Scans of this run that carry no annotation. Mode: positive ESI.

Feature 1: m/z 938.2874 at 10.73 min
223.0450 (12), 237.0622 (57), 238.0631 (12), 281.0374 (9), 284.9958 (12), 299.0490 (31), 341.0074 (12), 355.0603 (100), 356.0606 (35), 357.0576 (17), 359.0192 (35), 360.0188 (10), 371.0926 (43), 372.0931 (13), 429.0823 (40), 430.0828 (16), 431.0796 (10), 445.1130 (12)

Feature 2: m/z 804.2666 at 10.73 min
163.0372 (1), 181.0479 (2), 223.0458 (3), 237.0624 (100), 238.0633 (22), 239.0596 (11), 240.0599 (1), 311.0863 (8), 312.0885 (3), 313.0870 (1), 355.0624 (2)

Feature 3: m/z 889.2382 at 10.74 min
149.0193 (25), 167.0327 (24), 221.0664 (30), 225.0247 (32), 239.0782 (55), 281.0370 (20), 284.9950 (20), 299.0490 (54), 341.0076 (27), 355.0605 (100), 356.0608 (34), 357.0595 (18), 359.0191 (72), 360.0203 (25), 361.0176 (16), 429.0824 (69), 430.0828 (26), 431.0824 (16)

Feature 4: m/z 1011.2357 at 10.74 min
373.0660 (12), 447.0855 (49), 448.0869 (19), 449.0847 (11), 467.0979 (12), 521.1072 (12), 522.1080 (6), 541.1199 (46), 542.1182 (22), 543.1174 (14), 615.1412 (14), 616.1414 (7), 943.2474 (100), 944.2476 (94), 945.2460 (71), 946.2459 (42), 947.2441 (17), 948.2396 (7)

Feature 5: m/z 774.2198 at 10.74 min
149.0182 (19), 181.0490 (13), 223.0451 (7), 237.0624 (100), 238.0634 (18), 239.0751 (18), 281.0388 (16), 299.0479 (26), 300.0549 (9), 355.0607 (42), 359.0210 (20), 371.0876 (11), 415.0288 (9), 429.0859 (17), 430.0766 (7), 431.0774 (6), 503.1079 (7), 707.1686 (7)

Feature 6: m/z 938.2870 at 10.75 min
223.0457 (11), 237.0621 (60), 238.0634 (12), 281.0372 (10), 284.9960 (14), 299.0491 (31), 341.0080 (11), 355.0605 (100), 356.0613 (34), 357.0590 (19), 359.0192 (34), 360.0200 (11), 371.0923 (38), 372.0925 (14), 429.0826 (36), 430.0833 (15), 431.0814 (9), 445.1140 (14)

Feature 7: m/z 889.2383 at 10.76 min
149.0194 (22), 167.0320 (22), 221.0664 (27), 225.0246 (34), 239.0779 (58), 281.0370 (21), 284.9962 (20), 299.0491 (55), 300.0501 (16), 341.0078 (28), 355.0604 (100), 356.0609 (32), 357.0584 (18), 359.0191 (84), 360.0195 (25), 429.0823 (70), 430.0838 (27), 431.0816 (16)

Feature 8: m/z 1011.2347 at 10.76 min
373.0626 (10), 447.0861 (49), 448.0861 (17), 449.0856 (10), 467.0975 (11), 521.1080 (13), 522.1062 (6), 541.1185 (42), 542.1186 (20), 543.1175 (13), 615.1385 (16), 616.1402 (8), 943.2460 (100), 944.2485 (88), 945.2443 (74), 946.2466 (40), 947.2450 (14), 948.2496 (6)

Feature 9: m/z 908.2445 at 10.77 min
223.0453 (18), 281.0367 (14), 284.9956 (13), 297.0690 (14), 299.0484 (33), 300.0491 (9), 341.0087 (10), 355.0603 (100), 356.0607 (33), 357.0581 (18), 359.0189 (26), 360.0204 (10), 371.0925 (47), 372.0927 (17), 373.0880 (10), 429.0825 (30), 430.0811 (11), 445.1141 (13)

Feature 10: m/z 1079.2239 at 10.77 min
227.0225 (1), 239.0802 (1), 355.0601 (2), 373.0736 (2), 447.0843 (4), 541.1178 (2), 615.1311 (1), 943.2469 (100), 944.1375 (2), 944.2491 (85), 945.2454 (67), 946.2463 (41), 947.2379 (15), 948.2512 (5), 1076.2227 (1), 1076.2803 (1), 1077.2549 (2), 1079.2371 (2)

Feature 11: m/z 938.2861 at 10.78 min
223.0455 (12), 237.0624 (64), 238.0634 (13), 281.0377 (10), 284.9963 (13), 299.0490 (31), 341.0082 (12), 355.0605 (100), 356.0617 (36), 357.0591 (21), 359.0192 (35), 360.0198 (10), 371.0921 (38), 372.0935 (12), 429.0826 (36), 430.0834 (17), 431.0806 (9), 445.1136 (14)

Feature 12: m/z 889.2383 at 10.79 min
149.0193 (21), 167.0323 (19), 221.0664 (28), 225.0249 (34), 239.0781 (58), 281.0378 (19), 284.9963 (19), 299.0489 (53), 341.0079 (26), 355.0605 (100), 356.0610 (38), 357.0580 (18), 359.0193 (85), 360.0205 (26), 415.0309 (15), 429.0826 (72), 430.0838 (28), 431.0812 (17)

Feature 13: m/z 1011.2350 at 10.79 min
373.0618 (13), 447.0852 (49), 448.0882 (18), 449.0844 (9), 467.0980 (15), 521.1080 (13), 522.1115 (7), 541.1201 (44), 542.1193 (24), 543.1188 (12), 615.1376 (14), 616.1346 (7), 617.1383 (6), 943.2474 (100), 944.2490 (91), 945.2473 (80), 946.2448 (40), 947.2477 (15)

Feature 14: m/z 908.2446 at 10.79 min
223.0457 (25), 281.0376 (11), 284.9956 (13), 297.0689 (13), 299.0486 (33), 300.0504 (11), 341.0077 (9), 355.0609 (100), 356.0610 (34), 357.0595 (20), 359.0194 (27), 360.0196 (10), 371.0931 (47), 372.0935 (20), 373.0877 (11), 429.0822 (29), 430.0838 (12), 445.1147 (14)

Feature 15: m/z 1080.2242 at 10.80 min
160.9906 (1), 356.0580 (1), 358.0500 (2), 447.0870 (2), 449.0912 (1), 541.1068 (2), 543.1176 (2), 615.1540 (2), 943.2465 (100), 944.2502 (86), 945.1080 (1), 945.2466 (79), 946.2451 (43), 947.2502 (21), 948.2455 (7), 949.2435 (3), 1077.2709 (5), 1078.2667 (6)

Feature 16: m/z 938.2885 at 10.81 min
223.0458 (12), 237.0626 (60), 238.0634 (13), 281.0382 (9), 284.9969 (15), 299.0500 (33), 341.0084 (10), 355.0608 (100), 356.0616 (32), 357.0596 (18), 359.0197 (34), 360.0210 (9), 371.0927 (41), 372.0930 (15), 373.0866 (10), 429.0830 (39), 430.0837 (16), 445.1150 (14)

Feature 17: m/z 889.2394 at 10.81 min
149.0196 (17), 167.0318 (21), 221.0666 (26), 225.0251 (30), 239.0782 (58), 281.0377 (19), 284.9977 (17), 299.0493 (58), 300.0497 (15), 341.0081 (24), 355.0606 (100), 356.0612 (35), 357.0597 (18), 359.0196 (75), 360.0205 (26), 429.0826 (69), 430.0833 (26), 431.0828 (18)

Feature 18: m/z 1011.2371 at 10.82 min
373.0640 (13), 447.0866 (48), 448.0863 (17), 449.0878 (7), 467.0972 (11), 521.1093 (12), 522.1096 (5), 541.1190 (43), 542.1191 (20), 543.1172 (15), 615.1386 (10), 616.1396 (7), 943.2491 (100), 944.2491 (90), 945.2471 (71), 946.2467 (37), 947.2483 (16), 948.2443 (6)

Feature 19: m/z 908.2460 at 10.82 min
223.0455 (25), 225.0258 (9), 281.0382 (9), 284.9964 (16), 297.0703 (15), 299.0495 (35), 300.0481 (11), 355.0611 (100), 356.0629 (34), 357.0596 (22), 359.0194 (27), 360.0204 (11), 371.0931 (44), 372.0954 (22), 373.0858 (8), 429.0829 (32), 430.0847 (11), 445.1149 (12)

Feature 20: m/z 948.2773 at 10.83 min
149.0185 (19), 167.0336 (15), 221.0667 (18), 225.0248 (34), 239.0788 (54), 281.0364 (19), 299.0504 (49), 341.0081 (17), 355.0600 (100), 356.0615 (30), 357.0579 (24), 359.0206 (54), 360.0203 (20), 415.0308 (19), 429.0831 (67), 430.0824 (26), 431.0823 (19), 945.2436 (15)

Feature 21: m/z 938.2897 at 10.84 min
223.0458 (12), 237.0625 (68), 238.0631 (13), 281.0377 (10), 284.9969 (15), 299.0491 (34), 341.0075 (12), 355.0606 (100), 356.0614 (37), 357.0593 (20), 359.0203 (38), 360.0199 (10), 371.0923 (40), 372.0933 (14), 429.0829 (39), 430.0837 (15), 431.0811 (9), 445.1145 (13)

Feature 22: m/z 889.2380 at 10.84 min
149.0197 (17), 167.0321 (21), 221.0658 (27), 225.0244 (30), 239.0784 (54), 281.0368 (17), 284.9963 (21), 299.0493 (53), 300.0498 (14), 341.0070 (27), 355.0606 (100), 356.0607 (30), 357.0581 (19), 359.0188 (81), 360.0184 (23), 429.0827 (67), 430.0844 (28), 431.0810 (15)

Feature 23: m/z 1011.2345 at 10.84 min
373.0642 (10), 447.0861 (52), 448.0897 (17), 449.0813 (13), 467.0954 (10), 521.1123 (12), 522.1063 (10), 541.1182 (60), 542.1196 (20), 543.1188 (14), 615.1394 (14), 617.1392 (7), 943.2466 (100), 944.2444 (88), 945.2451 (69), 946.2437 (39), 947.2498 (16), 948.2556 (7)

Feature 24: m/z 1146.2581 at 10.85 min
467.0959 (27), 507.0891 (13), 541.1187 (100), 542.1189 (52), 543.1155 (30), 544.1178 (15), 581.1129 (37), 582.1118 (15), 615.1393 (41), 616.1373 (19), 617.1400 (13), 655.1305 (13), 1077.2698 (78), 1078.2686 (66), 1079.2676 (61), 1080.2689 (40), 1081.2671 (25), 1143.1635 (13)

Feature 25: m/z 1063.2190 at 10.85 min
167.0343 (1), 221.0671 (1), 239.0780 (1), 240.0789 (1), 299.0513 (1), 355.0628 (1), 356.0640 (1), 357.0587 (1), 359.0202 (1), 371.0920 (1), 373.0986 (1), 418.9966 (1), 419.9893 (1), 489.0490 (1), 491.0472 (1), 563.0671 (1), 713.1158 (1), 1063.2198 (100)

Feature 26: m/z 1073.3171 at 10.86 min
223.0453 (12), 281.0365 (10), 284.9965 (12), 297.0700 (7), 299.0491 (31), 300.0506 (8), 341.0079 (9), 355.0605 (100), 356.0610 (28), 357.0576 (20), 359.0195 (31), 360.0197 (11), 371.0923 (46), 372.0942 (16), 373.0867 (10), 429.0831 (34), 430.0833 (12), 445.1154 (17)

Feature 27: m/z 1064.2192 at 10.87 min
223.0471 (1), 355.0621 (1), 357.0560 (1), 489.0636 (1), 1064.2174 (100)

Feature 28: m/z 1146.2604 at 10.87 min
467.0984 (24), 507.0896 (10), 541.1181 (100), 542.1190 (51), 543.1157 (31), 581.1127 (33), 582.1133 (16), 583.1082 (13), 615.1391 (30), 616.1385 (21), 617.1400 (12), 655.1336 (14), 1077.2704 (77), 1078.2705 (66), 1079.2723 (67), 1080.2728 (42), 1081.2645 (23), 1082.2717 (11)

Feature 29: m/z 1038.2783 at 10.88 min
149.0196 (24), 167.0322 (18), 221.0662 (27), 225.0251 (28), 239.0779 (56), 240.0796 (13), 281.0376 (28), 284.9964 (11), 299.0493 (74), 300.0502 (24), 341.0066 (12), 355.0608 (100), 356.0604 (39), 357.0587 (23), 359.0191 (44), 415.0309 (20), 429.0816 (32), 430.0823 (11)

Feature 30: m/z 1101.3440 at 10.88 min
239.0774 (15), 299.0476 (14), 355.0618 (23), 356.0619 (17), 467.0964 (33), 541.1188 (100), 542.1204 (50), 543.1180 (37), 544.1165 (10), 581.1148 (23), 582.1170 (13), 615.1396 (27), 616.1375 (24), 617.1369 (11), 656.1293 (10), 1097.2262 (10), 1098.2260 (14), 1099.2255 (10)

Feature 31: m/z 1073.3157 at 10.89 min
223.0462 (13), 284.9962 (11), 299.0494 (31), 300.0502 (9), 341.0068 (10), 355.0600 (100), 356.0613 (31), 357.0582 (20), 359.0191 (32), 360.0197 (10), 371.0922 (48), 372.0930 (16), 373.0866 (12), 429.0821 (33), 430.0830 (14), 431.0790 (9), 445.1135 (20), 446.1153 (9)

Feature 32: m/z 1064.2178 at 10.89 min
223.0432 (1), 299.0522 (1), 355.0594 (1), 356.0583 (1), 373.0901 (1), 418.9915 (1), 420.9942 (1), 430.0879 (1), 476.9999 (1), 565.0683 (1), 566.0725 (1), 1062.4596 (1), 1064.2188 (100)

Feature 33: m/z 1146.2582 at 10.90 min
467.0973 (24), 468.1009 (10), 507.0888 (13), 541.1185 (100), 542.1187 (45), 543.1176 (31), 581.1119 (34), 582.1149 (17), 583.1111 (10), 615.1382 (36), 616.1396 (18), 617.1375 (14), 655.1342 (14), 1077.2723 (67), 1078.2715 (68), 1079.2703 (68), 1080.2695 (34), 1081.2668 (21)

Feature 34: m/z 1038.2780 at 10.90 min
149.0195 (20), 167.0324 (19), 221.0664 (21), 225.0248 (24), 239.0779 (50), 281.0366 (27), 284.9958 (11), 295.0906 (12), 299.0483 (69), 300.0497 (19), 355.0598 (100), 356.0612 (35), 357.0598 (19), 359.0195 (39), 360.0199 (11), 415.0302 (24), 429.0831 (25), 430.0824 (11)

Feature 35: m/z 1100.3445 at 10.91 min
221.0668 (15), 225.0267 (11), 299.0492 (23), 355.0599 (45), 359.0201 (13), 429.0822 (15), 467.0969 (29), 469.0944 (11), 541.1183 (100), 542.1182 (56), 543.1156 (22), 581.1108 (27), 582.1124 (15), 615.1373 (36), 616.1363 (17), 617.1388 (13), 1097.2255 (18), 1098.2341 (14)

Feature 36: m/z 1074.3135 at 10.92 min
223.0455 (11), 281.0375 (11), 284.9968 (10), 299.0493 (29), 300.0500 (7), 341.0062 (10), 355.0604 (100), 356.0604 (28), 357.0594 (19), 359.0193 (30), 360.0197 (9), 371.0926 (45), 372.0945 (15), 373.0873 (11), 429.0826 (33), 430.0826 (13), 431.0809 (7), 445.1142 (18)

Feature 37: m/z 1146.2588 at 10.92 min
467.0988 (25), 468.0990 (12), 507.0897 (11), 541.1183 (100), 542.1210 (43), 543.1193 (32), 544.1202 (10), 581.1108 (41), 582.1132 (18), 615.1396 (35), 616.1404 (19), 617.1382 (14), 655.1332 (12), 1077.2695 (75), 1078.2697 (64), 1079.2725 (68), 1080.2709 (45), 1081.2665 (22)

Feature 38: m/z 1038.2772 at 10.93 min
149.0193 (17), 167.0319 (14), 221.0663 (21), 225.0254 (26), 239.0781 (49), 240.0784 (13), 281.0367 (19), 295.0894 (11), 299.0492 (64), 300.0494 (18), 301.0489 (10), 341.0061 (12), 355.0603 (100), 356.0608 (27), 357.0593 (18), 359.0188 (36), 415.0291 (23), 429.0822 (26)

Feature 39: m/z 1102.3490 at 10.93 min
167.0327 (8), 299.0518 (12), 355.0597 (14), 356.0653 (8), 467.0960 (31), 468.0957 (11), 541.1178 (100), 542.1181 (55), 543.1157 (34), 544.1130 (14), 581.1063 (22), 582.1157 (13), 583.1078 (9), 615.1393 (32), 616.1429 (14), 617.1359 (16), 618.1456 (8), 655.1357 (10)

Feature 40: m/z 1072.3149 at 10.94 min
223.0453 (12), 281.0371 (10), 284.9969 (12), 299.0496 (28), 341.0079 (10), 355.0603 (100), 356.0619 (31), 357.0590 (21), 359.0188 (30), 360.0202 (11), 371.0928 (47), 372.0937 (16), 373.0864 (12), 429.0825 (37), 430.0842 (11), 431.0810 (8), 445.1147 (20), 446.1167 (8)

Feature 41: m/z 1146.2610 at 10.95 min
467.0982 (27), 507.0891 (12), 541.1186 (100), 542.1205 (52), 543.1180 (39), 544.1160 (11), 581.1125 (35), 582.1114 (18), 583.1100 (10), 615.1376 (34), 616.1398 (19), 617.1396 (13), 655.1335 (15), 1077.2693 (80), 1078.2722 (67), 1079.2710 (67), 1080.2701 (44), 1081.2720 (26)

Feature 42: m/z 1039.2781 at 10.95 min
149.0202 (16), 167.0323 (17), 221.0664 (27), 225.0252 (27), 239.0777 (50), 281.0377 (21), 284.9955 (11), 299.0489 (73), 300.0499 (17), 355.0608 (100), 356.0616 (31), 357.0584 (19), 359.0202 (40), 360.0208 (14), 415.0289 (22), 429.0833 (28), 1036.2439 (17), 1037.2449 (17)

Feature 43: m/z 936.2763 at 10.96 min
223.0455 (15), 225.0264 (10), 237.0621 (67), 238.0619 (12), 284.9991 (10), 299.0472 (44), 311.0847 (10), 341.0134 (20), 355.0606 (100), 356.0638 (32), 359.0189 (56), 371.0922 (37), 372.0962 (16), 385.1079 (22), 415.0344 (12), 429.0793 (37), 503.1020 (12), 933.1682 (17)

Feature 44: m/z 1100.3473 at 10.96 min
239.0777 (17), 299.0497 (15), 300.0497 (11), 355.0588 (27), 429.0836 (12), 467.0973 (30), 468.1018 (17), 541.1193 (100), 542.1211 (59), 543.1184 (27), 544.1174 (13), 581.1111 (20), 582.1124 (11), 615.1442 (27), 616.1430 (13), 655.1357 (14), 1097.2220 (25), 1098.2269 (27)

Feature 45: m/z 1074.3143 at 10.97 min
223.0477 (12), 281.0368 (11), 284.9956 (12), 299.0486 (31), 300.0515 (8), 341.0095 (11), 355.0601 (100), 356.0614 (30), 357.0582 (20), 359.0193 (33), 360.0204 (9), 371.0927 (47), 372.0941 (15), 373.0894 (11), 429.0823 (35), 430.0833 (12), 431.0814 (10), 445.1132 (18)

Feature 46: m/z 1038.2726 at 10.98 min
149.0208 (18), 167.0322 (17), 221.0663 (32), 225.0259 (29), 239.0782 (49), 281.0371 (16), 299.0480 (63), 300.0508 (14), 341.0066 (17), 355.0608 (100), 356.0615 (32), 357.0585 (16), 359.0186 (38), 360.0193 (16), 415.0286 (22), 429.0830 (23), 1035.2451 (80), 1036.2402 (84)

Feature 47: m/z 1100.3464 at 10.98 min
147.0414 (11), 239.0770 (15), 299.0486 (19), 355.0589 (26), 467.0975 (37), 469.0954 (11), 541.1185 (100), 542.1182 (53), 543.1167 (29), 581.1131 (32), 582.1058 (14), 583.1219 (14), 615.1398 (37), 616.1404 (27), 689.1577 (11), 1096.2142 (25), 1097.2212 (37), 1098.2135 (26)

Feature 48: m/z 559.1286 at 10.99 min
207.0105 (7), 223.0448 (13), 225.0237 (15), 284.9980 (6), 491.0110 (4), 556.5364 (4), 559.1301 (100)

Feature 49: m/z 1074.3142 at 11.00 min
223.0460 (11), 239.0792 (9), 281.0380 (12), 284.9960 (13), 299.0492 (29), 341.0096 (13), 355.0607 (100), 356.0613 (36), 357.0585 (22), 359.0183 (30), 360.0197 (10), 371.0920 (47), 372.0927 (16), 373.0867 (13), 429.0827 (32), 430.0832 (19), 431.0797 (8), 445.1141 (16)

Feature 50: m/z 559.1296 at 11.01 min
158.9398 (4), 207.0123 (4), 223.0412 (5), 224.0462 (7), 225.0242 (6), 225.0431 (7), 282.0328 (4), 284.9925 (5), 286.9881 (6), 301.0478 (4), 355.0537 (4), 357.0615 (7), 489.1047 (6), 559.1298 (100)

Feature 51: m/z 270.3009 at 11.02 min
83.0501 (3), 102.0962 (6), 186.1990 (33), 187.2035 (5), 226.2359 (19), 230.1227 (4), 270.3017 (100)

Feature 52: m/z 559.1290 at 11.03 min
73.0102 (3), 90.9416 (5), 223.0466 (11), 224.0415 (4), 226.9368 (3), 227.0245 (3), 284.9926 (6), 286.0024 (3), 286.9899 (3), 357.0601 (8), 556.4844 (3), 559.1294 (100)

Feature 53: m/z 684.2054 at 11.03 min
147.0445 (18), 149.0206 (29), 167.0318 (26), 221.0651 (30), 225.0252 (34), 239.0784 (37), 299.0502 (31), 341.0093 (45), 355.0592 (72), 356.0599 (36), 357.0598 (22), 359.0208 (100), 360.0201 (37), 361.0193 (18), 418.9894 (20), 429.0841 (54), 430.0863 (27), 431.0804 (23)

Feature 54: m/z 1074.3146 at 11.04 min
223.0459 (9), 239.0776 (9), 299.0487 (35), 341.0111 (11), 355.0601 (100), 356.0604 (36), 357.0588 (19), 359.0189 (32), 360.0178 (10), 361.0181 (9), 371.0938 (62), 372.0938 (19), 373.0897 (13), 429.0843 (42), 430.0830 (19), 445.1137 (22), 446.1173 (12), 503.1035 (9)

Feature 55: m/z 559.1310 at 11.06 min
158.9414 (7), 217.0406 (3), 225.0225 (4), 299.0535 (3), 355.0547 (5), 357.0635 (7), 373.0961 (3), 557.3742 (4), 559.1291 (100)

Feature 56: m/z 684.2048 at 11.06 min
149.0188 (11), 167.0328 (10), 207.0123 (10), 221.0659 (19), 225.0251 (25), 226.0275 (10), 239.0788 (34), 284.9971 (18), 299.0507 (25), 341.0075 (35), 355.0616 (40), 356.0624 (14), 359.0188 (100), 360.0200 (16), 361.0174 (21), 429.0824 (46), 430.0807 (16), 431.0782 (10)

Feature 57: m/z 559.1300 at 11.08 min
225.0286 (4), 357.0566 (6), 556.4183 (3), 556.4664 (6), 559.1281 (100)

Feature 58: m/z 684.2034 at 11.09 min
149.0188 (23), 207.0165 (12), 221.0691 (20), 223.0461 (13), 225.0246 (22), 239.0792 (40), 240.0789 (16), 284.9940 (29), 299.0495 (33), 341.0035 (20), 355.0602 (84), 356.0622 (31), 359.0190 (100), 360.0157 (26), 361.0132 (16), 429.0839 (56), 430.0779 (21), 431.0811 (16)

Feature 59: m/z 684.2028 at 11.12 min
149.0190 (22), 167.0317 (16), 207.0137 (15), 221.0654 (20), 225.0242 (40), 239.0790 (43), 281.0351 (17), 284.9982 (23), 299.0483 (21), 341.0058 (32), 355.0600 (67), 356.0621 (32), 359.0184 (100), 360.0232 (32), 361.0173 (25), 429.0841 (53), 430.0847 (30), 431.0820 (26)

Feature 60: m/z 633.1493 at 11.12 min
90.9442 (3), 158.9396 (7), 207.0146 (4), 223.0459 (4), 225.0254 (5), 226.9350 (13), 283.0321 (3), 284.9963 (4), 286.9940 (4), 299.0432 (7), 355.0636 (6), 356.0677 (4), 357.0583 (8), 358.0615 (4), 562.1307 (9), 563.1309 (4), 631.4854 (4), 633.1494 (100)

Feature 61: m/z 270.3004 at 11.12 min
69.0331 (5), 186.1995 (33), 226.2348 (14), 227.2413 (5), 230.1246 (5), 270.3004 (100)

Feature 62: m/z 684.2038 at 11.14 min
149.0182 (16), 167.0331 (29), 207.0101 (17), 221.0686 (40), 225.0246 (35), 239.0777 (62), 240.0793 (17), 284.9974 (26), 299.0463 (29), 341.0061 (50), 355.0609 (94), 356.0609 (43), 357.0573 (18), 359.0209 (100), 360.0200 (26), 361.0195 (19), 429.0795 (66), 430.0811 (52)

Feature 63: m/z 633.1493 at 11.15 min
142.9127 (5), 158.9400 (10), 223.0539 (4), 225.0205 (9), 226.9338 (9), 286.9985 (5), 300.0522 (5), 355.0626 (9), 356.0587 (7), 357.0588 (14), 358.0602 (4), 361.0179 (4), 562.1200 (8), 563.1299 (7), 630.6263 (6), 631.1149 (11), 631.4816 (11), 633.1523 (100)

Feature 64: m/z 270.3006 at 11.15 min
111.0863 (3), 170.1700 (3), 184.1829 (7), 186.2002 (30), 226.2352 (8), 227.2402 (5), 228.2415 (3), 254.2296 (3), 270.3016 (100)

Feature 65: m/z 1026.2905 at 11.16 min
225.0230 (19), 237.0613 (18), 299.0469 (21), 359.0176 (20), 467.0959 (69), 468.1041 (24), 469.0955 (23), 507.0514 (37), 508.0555 (20), 509.0497 (19), 541.1177 (49), 542.1208 (30), 581.0740 (100), 582.0762 (70), 583.0789 (35), 957.2668 (28), 958.2650 (25), 959.2660 (21)

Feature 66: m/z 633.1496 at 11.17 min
142.9130 (3), 158.9376 (5), 223.0462 (4), 224.0490 (3), 225.0427 (7), 226.9325 (10), 283.0301 (3), 299.0691 (3), 301.0476 (4), 355.0610 (4), 356.0572 (10), 357.0548 (4), 358.0663 (3), 361.0215 (4), 374.0960 (3), 630.6120 (4), 631.4666 (4), 633.1511 (100)

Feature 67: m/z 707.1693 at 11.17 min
281.0331 (4), 301.0534 (3), 356.0594 (7), 359.0279 (4), 361.0153 (7), 495.2625 (5), 551.3256 (9), 607.3934 (14), 663.4497 (7), 664.4646 (3), 705.1473 (10), 705.5082 (5), 707.1698 (100)

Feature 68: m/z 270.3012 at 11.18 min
69.0354 (5), 85.0674 (4), 97.0683 (5), 102.0975 (9), 186.1995 (28), 187.2068 (4), 226.2361 (22), 268.2446 (6), 270.3004 (100)

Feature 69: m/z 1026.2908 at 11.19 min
239.0773 (16), 355.0604 (20), 467.0968 (46), 468.0952 (17), 469.0946 (17), 507.0573 (32), 541.1215 (54), 542.1236 (22), 543.1144 (25), 544.1198 (14), 581.0754 (100), 582.0814 (31), 583.0815 (37), 957.2634 (41), 958.2612 (27), 959.2629 (37), 960.2753 (14), 1023.1973 (31)

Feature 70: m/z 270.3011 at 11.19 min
186.1998 (37), 187.2024 (6), 226.2345 (15), 227.2368 (6), 268.2505 (6), 270.3010 (100)

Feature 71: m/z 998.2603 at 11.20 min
167.0322 (13), 223.0499 (15), 299.0497 (29), 355.0611 (100), 356.0603 (32), 357.0597 (18), 359.0192 (39), 360.0236 (13), 371.0574 (30), 371.0923 (40), 415.0283 (18), 429.0830 (34), 430.0857 (17), 445.0785 (28), 445.1178 (18), 519.0991 (24), 520.1034 (20), 593.1223 (21)

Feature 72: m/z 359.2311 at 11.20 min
90.9425 (12), 158.9395 (6), 359.2309 (100)

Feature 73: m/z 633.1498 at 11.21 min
142.9128 (5), 158.9386 (14), 223.0491 (5), 226.9350 (15), 227.0265 (6), 285.0036 (5), 285.9977 (5), 299.0552 (5), 301.0460 (8), 344.0034 (4), 355.0609 (6), 357.0651 (13), 361.0187 (5), 544.1165 (4), 562.1097 (4), 630.5688 (4), 631.4711 (5), 633.1503 (100)

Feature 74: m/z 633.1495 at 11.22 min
158.9380 (4), 223.0456 (5), 226.9334 (7), 282.0439 (4), 284.9960 (4), 300.0491 (7), 355.0611 (7), 356.0588 (4), 357.0586 (11), 359.0172 (5), 359.0604 (4), 361.0135 (7), 373.0862 (5), 562.1251 (5), 563.1331 (4), 631.1192 (9), 631.4684 (8), 633.1520 (100)

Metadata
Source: Rivulariaceae (cyanobacteria)
MS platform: maXis
Preparation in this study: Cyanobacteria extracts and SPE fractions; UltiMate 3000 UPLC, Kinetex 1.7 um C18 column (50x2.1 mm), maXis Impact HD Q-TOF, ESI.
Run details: method: C18 reversed phase LC-MS/MS, maXis Q-TOF, ESI
Study: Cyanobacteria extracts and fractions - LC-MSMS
